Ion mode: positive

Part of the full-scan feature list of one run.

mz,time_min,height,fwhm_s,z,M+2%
491.409,17.55,1.2e2,6,-,-
726.637,17.55,8.1e1,4,-,-
782.651,17.55,6.2e1,3,-,-
499.487,17.55,4.6e1,5,-,-
441.356,17.56,1.4e2,5,-,-
591.545,17.56,1.1e2,10,-,-
514.411,17.56,1.1e2,14,-,-
468.441,17.56,1.1e2,5,-,-
503.408,17.56,1.0e2,3,-,-
663.612,17.56,1.0e2,4,-,-
397.336,17.56,9.8e1,12,-,-
474.383,17.56,8.5e1,15,-,-
497.462,17.56,8.3e1,4,-,-
391.281,17.56,7.8e1,6,-,-
434.365,17.56,7.0e1,13,-,-
427.382,17.56,5.8e1,7,-,-
800.634,17.56,5.7e1,5,-,-
385.275,17.56,3.8e1,4,-,-
658.596,17.56,1.3e2,5,-,-
609.587,17.56,1.3e2,7,-,-
475.382,17.56,1.2e2,18,-,-
517.422,17.56,1.2e2,3,-,-
490.422,17.56,1.0e2,6,-,-
453.397,17.56,9.1e1,4,-,-
425.359,17.56,8.8e1,5,-,-
747.555,17.56,7.5e1,8,-,-
693.673,17.56,5.4e1,3,-,-
368.305,17.56,5.3e1,6,-,-
367.306,17.56,4.7e1,4,-,-
589.517,17.57,1.2e2,5,-,-
461.368,17.57,1.2e2,2,-,-
617.554,17.57,1.0e2,5,-,-
643.556,17.57,9.2e1,10,-,-
626.525,17.57,8.8e1,5,-,-
501.400,17.57,8.8e1,4,-,-
695.579,17.57,7.1e1,4,-,-
716.536,17.57,5.8e1,10,-,-
500.398,17.57,5.6e1,5,-,-
679.672,17.57,5.3e1,3,-,-
638.617,17.58,1.3e2,4,-,-
647.592,17.58,1.2e2,11,-,-
613.511,17.58,1.2e2,10,-,-
702.508,17.58,1.0e2,10,-,-
611.605,17.58,8.4e1,6,-,-
486.389,17.58,8.4e1,4,-,-
583.461,17.58,7.6e1,7,-,-
469.432,17.58,7.2e1,3,-,-
755.611,17.58,6.0e1,4,-,-
732.702,17.58,5.1e1,8,-,-
833.206,17.58,4.7e1,3,-,-
482.818,17.58,4.4e1,6,-,-
182.189,17.58,4.1e1,8,-,-
432.352,17.58,3.6e1,4,-,-
860.635,17.58,3.3e1,4,-,-
658.489,17.59,1.4e2,5,-,-
633.584,17.59,1.3e2,13,-,-
598.506,17.59,1.3e2,5,-,-
553.528,17.59,1.1e2,4,-,-
746.549,17.59,9.0e1,6,-,-
448.369,17.59,8.0e1,6,-,-
420.339,17.59,6.6e1,7,-,-
457.340,17.59,5.8e1,10,-,-
705.686,17.59,4.8e1,6,-,-
428.402,17.59,3.6e1,7,-,-
459.330,17.60,1.1e2,4,-,-
617.448,17.60,7.0e1,7,-,-
801.614,17.60,5.4e1,4,-,-
654.573,17.61,1.2e2,4,-,-
105.955,17.61,1.2e2,10,-,-
627.516,17.61,1.1e2,4,-,-
722.565,17.61,7.4e1,10,-,-
381.311,17.61,4.7e1,2,-,-
561.384,17.61,4.4e1,8,-,-
313.229,17.61,1.2e2,16,-,-
450.386,17.61,9.9e1,2,-,-
619.434,17.61,9.7e1,4,-,-
688.641,17.61,9.6e1,3,-,-
702.652,17.61,8.6e1,7,-,-
449.363,17.61,8.1e1,4,-,-
577.374,17.61,6.5e1,7,-,-
625.622,17.61,6.0e1,4,-,-
229.134,17.61,5.9e1,6,-,-
777.548,17.61,5.6e1,7,-,-
145.986,17.61,5.4e1,5,-,-
598.603,17.61,5.4e1,7,-,-
653.653,17.61,5.3e1,7,-,-
327.241,17.61,4.5e1,4,-,-
734.706,17.61,3.9e1,4,-,-
373.227,17.61,3.6e1,3,-,-
672.606,17.62,1.2e2,8,-,-
547.375,17.62,9.5e1,4,-,-
790.214,17.62,8.1e1,3,-,-
791.216,17.62,6.9e1,4,-,-
215.122,17.62,6.6e1,7,-,-
229.139,17.62,5.4e1,4,-,-
259.147,17.62,4.5e1,6,-,-
728.578,17.63,1.2e2,8,-,-
555.441,17.63,7.7e1,6,-,-
399.290,17.63,7.3e1,5,-,-
359.230,17.63,6.3e1,12,-,-
331.201,17.63,4.5e1,5,-,-
657.552,17.64,1.2e2,7,-,-
609.594,17.64,1.1e2,3,-,-
696.601,17.64,1.0e2,3,-,-
599.498,17.64,1.0e2,4,-,-
371.272,17.64,9.6e1,3,-,-
637.615,17.64,9.2e1,5,-,-
768.647,17.64,5.6e1,8,-,-
505.309,17.64,5.2e1,5,-,-
553.522,17.65,1.3e2,2,-,-
217.103,17.65,1.2e2,16,-,-
415.291,17.65,1.1e2,16,-,-
429.305,17.65,1.1e2,21,-,-
533.348,17.65,9.9e1,8,-,-
666.659,17.65,9.1e1,8,1,-
408.350,17.65,8.6e1,4,-,-
444.332,17.65,6.5e1,20,-,-
616.437,17.65,6.1e1,4,-,-
533.466,17.66,1.1e2,7,-,-
663.631,17.66,8.9e1,5,-,-
638.630,17.67,1.2e2,7,-,-
512.497,17.67,1.2e2,9,-,-
569.451,17.67,9.1e1,6,-,-
726.607,17.67,8.8e1,4,-,-
617.565,17.67,8.0e1,3,-,-
713.590,17.67,7.6e1,6,-,-
582.463,17.67,7.5e1,7,-,-
717.553,17.67,6.8e1,6,-,-
659.487,17.67,6.7e1,5,-,-
677.653,17.67,6.3e1,8,-,-
603.535,17.67,1.3e2,6,-,-
476.402,17.67,1.2e2,40,-,-
595.572,17.67,1.2e2,10,-,-
641.536,17.67,1.1e2,4,-,-
629.539,17.67,1.1e2,4,-,-
462.382,17.67,1.0e2,4,-,-
651.638,17.67,7.5e1,3,-,-
430.310,17.67,5.4e1,4,-,-
530.440,17.68,1.3e2,17,-,-
623.609,17.68,1.1e2,8,-,-
448.376,17.68,8.4e1,13,-,-
583.574,17.68,8.2e1,10,-,-
724.626,17.68,8.1e1,11,-,-
711.593,17.68,7.7e1,7,-,-
716.672,17.68,7.2e1,11,-,-
434.357,17.68,7.1e1,7,-,-
702.663,17.68,7.0e1,4,-,-
581.459,17.68,6.4e1,5,-,-
707.477,17.68,5.8e1,4,-,-
442.422,17.68,5.7e1,5,-,-
383.326,17.68,5.6e1,14,-,-
647.482,17.68,5.0e1,4,-,-
490.419,17.69,1.4e2,5,-,-
465.399,17.69,1.3e2,54,-,-
439.382,17.69,1.1e2,48,-,-
631.556,17.69,1.0e2,4,-,-
484.469,17.69,8.1e1,10,-,-
597.595,17.69,7.4e1,13,-,-
426.395,17.69,7.1e1,6,-,-
773.606,17.69,5.9e1,3,-,-
382.323,17.69,3.8e1,4,-,-
547.479,17.70,1.3e2,18,-,-
519.437,17.70,1.3e2,5,-,-
545.460,17.70,1.3e2,15,-,-
682.599,17.70,1.1e2,10,-,-
685.578,17.70,1.1e2,6,-,-
515.412,17.70,1.1e2,15,-,-
449.368,17.70,1.0e2,10,-,-
497.462,17.70,9.6e1,9,-,-
498.492,17.70,9.1e1,8,-,-
446.333,17.70,9.1e1,8,-,-
474.378,17.70,8.7e1,7,-,-
619.422,17.70,7.7e1,7,-,-
500.400,17.70,7.4e1,5,-,-
540.422,17.70,7.4e1,10,-,-
720.698,17.70,5.9e1,9,-,-
730.546,17.70,5.6e1,5,-,-
686.182,17.70,3.7e1,5,-,-
584.476,17.71,1.3e2,20,-,-
481.426,17.71,1.3e2,9,-,-
654.561,17.71,1.3e2,3,-,-
633.576,17.71,1.2e2,6,-,-
690.656,17.71,1.1e2,16,-,-
409.341,17.71,9.8e1,12,-,-
394.332,17.71,8.4e1,6,-,-
391.286,17.71,7.8e1,4,-,-
772.602,17.71,6.2e1,5,-,-
358.253,17.71,4.7e1,6,-,-
702.521,17.72,1.3e2,8,-,-
712.597,17.72,1.1e2,4,-,-
652.646,17.72,1.1e2,7,-,-
541.432,17.72,9.6e1,8,-,-
677.638,17.72,8.2e1,4,-,-
704.678,17.72,8.1e1,4,-,-
737.562,17.72,7.3e1,4,-,-
610.169,17.72,6.6e1,7,-,-
567.436,17.72,6.4e1,5,-,-
527.524,17.72,6.1e1,5,-,-
532.343,17.72,5.8e1,6,-,-
229.139,17.72,5.7e1,2,-,-
291.248,17.72,5.0e1,8,-,-
834.201,17.72,3.8e1,5,-,-
589.517,17.72,1.4e2,8,-,-
676.644,17.72,1.4e2,3,-,-
491.416,17.72,1.3e2,13,-,-
518.451,17.72,1.2e2,5,-,-
516.431,17.72,1.1e2,21,-,-
568.458,17.72,9.4e1,5,-,-
435.355,17.72,8.8e1,12,-,-
616.449,17.72,8.6e1,8,-,-
433.339,17.72,8.5e1,11,-,-
663.449,17.72,7.0e1,7,-,-
460.369,17.72,6.5e1,7,-,-
639.631,17.72,6.0e1,8,-,-
741.598,17.72,5.7e1,6,-,-
549.329,17.72,4.0e1,5,-,-
585.473,17.73,1.4e2,8,-,-
487.372,17.73,1.4e2,5,-,-
553.530,17.73,1.3e2,8,-,-
728.612,17.73,1.2e2,4,-,-
567.543,17.73,1.2e2,7,-,-
481.434,17.73,1.1e2,8,-,-
436.371,17.73,8.6e1,8,-,-
431.322,17.73,8.5e1,10,-,-
425.365,17.73,8.2e1,14,-,-
732.561,17.73,7.9e1,3,-,-
577.373,17.73,5.1e1,4,-,-
816.616,17.73,4.4e1,3,-,-
428.401,17.73,4.4e1,4,-,-
463.384,17.74,1.4e2,33,-,-
475.382,17.74,1.4e2,8,-,-
658.496,17.74,1.3e2,4,-,-
495.447,17.74,1.3e2,9,-,-
581.557,17.74,1.2e2,12,-,-
643.537,17.74,1.2e2,3,-,-
597.481,17.74,1.2e2,4,-,-
407.325,17.74,1.1e2,28,-,-
423.349,17.74,9.6e1,9,-,-
380.317,17.74,9.4e1,6,-,-
611.495,17.74,8.7e1,6,-,-
692.665,17.74,8.7e1,4,-,-
541.534,17.74,8.7e1,14,-,-
754.641,17.74,7.7e1,8,-,-
569.563,17.74,7.0e1,8,-,-
694.692,17.74,6.5e1,9,-,-
336.289,17.74,5.9e1,9,-,-
513.507,17.74,5.5e1,5,-,-
906.227,17.74,4.8e1,10,-,-
751.497,17.74,4.4e1,6,-,-
536.148,17.74,3.9e1,7,-,-
609.585,17.75,1.4e2,8,-,-
599.494,17.75,1.3e2,4,-,-
658.600,17.75,1.3e2,10,-,-
421.339,17.75,1.3e2,14,-,-
441.341,17.75,1.2e2,4,-,-
685.565,17.75,1.2e2,5,-,-
527.414,17.75,1.2e2,29,-,-
447.344,17.75,1.1e2,14,-,-
663.631,17.75,1.0e2,4,-,-
498.483,17.75,1.0e2,14,-,-
659.498,17.75,9.1e1,6,-,-
486.384,17.75,8.0e1,7,-,-
702.649,17.75,7.9e1,5,-,-
583.582,17.75,6.8e1,5,-,-
523.842,17.75,6.0e1,12,-,-
720.688,17.75,5.8e1,4,-,-
229.136,17.75,5.3e1,2,-,-
570.573,17.75,4.8e1,5,-,-
561.490,17.76,1.4e2,3,-,-
503.409,17.76,1.4e2,9,-,-
558.467,17.76,1.3e2,4,-,-
488.396,17.76,1.0e2,4,-,-
703.533,17.76,9.6e1,3,-,-
433.344,17.76,8.9e1,3,-,-
721.558,17.76,8.5e1,5,-,-
555.444,17.76,8.3e1,3,-,-
719.531,17.76,7.4e1,3,-,-
470.447,17.76,7.4e1,5,-,-
713.606,17.76,7.3e1,3,-,-
740.651,17.76,6.5e1,4,-,-
398.353,17.76,6.2e1,6,-,-
725.611,17.76,5.4e1,4,-,-
611.169,17.76,4.9e1,3,-,-
732.713,17.76,4.6e1,7,-,-
787.600,17.76,4.2e1,2,-,-
526.513,17.77,1.4e2,6,-,-
477.400,17.77,1.3e2,42,-,-
419.322,17.77,1.3e2,16,-,-
559.470,17.77,1.3e2,12,-,-
473.357,17.77,1.2e2,9,-,-
640.551,17.77,1.2e2,3,-,-
451.386,17.77,1.2e2,9,-,-
621.594,17.77,1.1e2,5,-,-
499.387,17.77,1.1e2,35,-,-
422.355,17.77,9.9e1,25,-,-
688.647,17.77,9.7e1,3,-,-
746.551,17.77,9.6e1,8,-,-
395.328,17.77,8.5e1,24,-,-
502.412,17.77,8.4e1,5,-,-
417.306,17.77,7.9e1,11,-,-
379.296,17.77,7.7e1,10,-,-
689.512,17.77,6.7e1,6,-,-
554.431,17.77,6.2e1,4,-,-
352.299,17.77,4.5e1,7,-,-
598.500,17.78,1.3e2,3,-,-
411.346,17.78,1.1e2,6,-,-
461.369,17.78,1.0e2,11,-,-
651.616,17.78,1.0e2,4,-,-
434.353,17.78,7.4e1,4,-,-
514.511,17.78,5.3e1,7,-,-
354.276,17.78,4.8e1,2,-,-
518.325,17.78,4.4e1,5,-,-
481.426,17.78,1.1e2,3,-,-
666.556,17.78,8.3e1,5,-,-
690.667,17.79,9.3e1,4,-,-
445.786,17.81,8.2e1,3,-,-
104.009,17.82,1.1e2,2,-,-
422.790,17.82,1.0e2,2,-,-
103.011,17.82,8.4e1,2,-,-
273.879,17.82,6.8e1,3,-,-
117.963,17.82,5.4e1,2,-,-
111.521,17.83,1.2e2,3,-,-
130.009,17.85,9.9e1,11,-,-
178.995,17.85,4.0e1,2,-,-
199.982,17.86,1.1e2,4,-,-
169.979,17.86,1.0e2,13,-,-
398.755,17.86,5.2e1,6,-,-
125.962,17.87,7.8e1,8,-,-
253.833,17.87,4.3e1,8,-,-
124.960,17.87,3.8e1,4,-,-
110.520,17.88,8.9e1,14,-,-
109.020,17.88,4.6e1,12,-,-
277.858,17.89,9.0e1,10,-,-
247.938,17.89,6.4e1,5,-,-
163.994,17.89,6.0e1,6,-,-
102.015,17.89,5.5e1,10,-,-
404.782,17.89,5.1e1,4,-,-
420.770,17.89,3.7e1,6,-,-
143.042,17.89,3.6e1,4,-,-
418.772,17.89,3.1e1,6,-,-
169.977,17.89,9.4e1,9,-,-
296.861,17.89,7.8e1,5,-,-
112.961,17.89,6.2e1,16,-,-
199.987,17.89,5.6e1,7,-,-
512.804,17.89,5.0e1,5,-,-
127.967,17.89,3.8e1,5,-,-
371.786,17.89,3.8e1,4,-,-
597.626,17.89,3.1e1,4,-,-
171.992,17.90,1.1e2,7,-,-
184.983,17.90,1.0e2,13,-,-
156.970,17.90,9.7e1,6,-,-
254.857,17.90,7.3e1,3,-,-
156.973,17.91,1.0e2,7,-,-
453.770,17.91,7.3e1,5,-,-
263.862,17.91,5.8e1,5,-,-
246.934,17.91,3.5e1,4,-,-
301.880,17.92,5.4e1,5,-,-
183.987,17.93,7.6e1,12,-,-
276.891,17.93,7.0e1,8,-,-
494.790,17.93,6.6e1,4,-,-
453.764,17.93,6.5e1,8,-,-
138.999,17.93,5.1e1,4,-,-
512.811,17.93,4.2e1,8,-,-
525.695,17.93,4.2e1,8,-,-
361.784,17.93,3.6e1,6,-,-
147.969,17.94,1.3e2,13,-,-
275.885,17.94,1.1e2,8,-,-
138.995,17.94,5.6e1,10,-,-
136.462,17.94,3.4e1,13,-,-
171.994,17.95,9.9e1,10,-,-
318.787,17.97,7.9e1,13,-,-
200.995,17.97,5.8e1,7,-,-
155.994,17.97,4.8e1,4,-,-
153.000,17.98,4.9e1,9,-,-
140.998,17.98,4.1e1,8,-,-
301.891,17.98,3.4e1,5,-,-
259.885,17.99,1.0e2,9,-,-
509.710,17.99,5.4e1,9,-,-
480.705,18.00,7.1e1,6,-,-
145.954,18.00,3.7e1,5,-,-
285.891,18.00,8.2e1,7,-,-
143.963,18.00,7.2e1,18,-,-
288.888,18.00,7.0e1,7,-,-
247.939,18.00,5.8e1,10,-,-
126.968,18.00,4.3e1,8,-,-
131.972,18.00,3.8e1,12,-,-
114.967,18.01,1.3e2,20,-,-
244.869,18.01,5.0e1,17,-,-
260.879,18.01,5.0e1,3,-,-
361.792,18.01,3.9e1,4,-,-
597.625,18.01,3.9e1,6,-,-
140.958,18.02,5.9e1,8,-,-
131.933,18.02,3.9e1,6,-,-
247.867,18.02,3.9e1,6,-,-
115.968,18.03,7.1e1,18,-,-
112.958,18.03,4.5e1,6,-,-
102.013,18.03,4.4e1,12,-,-
121.961,18.04,3.9e1,5,-,-
480.711,18.05,6.5e1,5,-,-
256.882,18.05,6.0e1,5,-,-
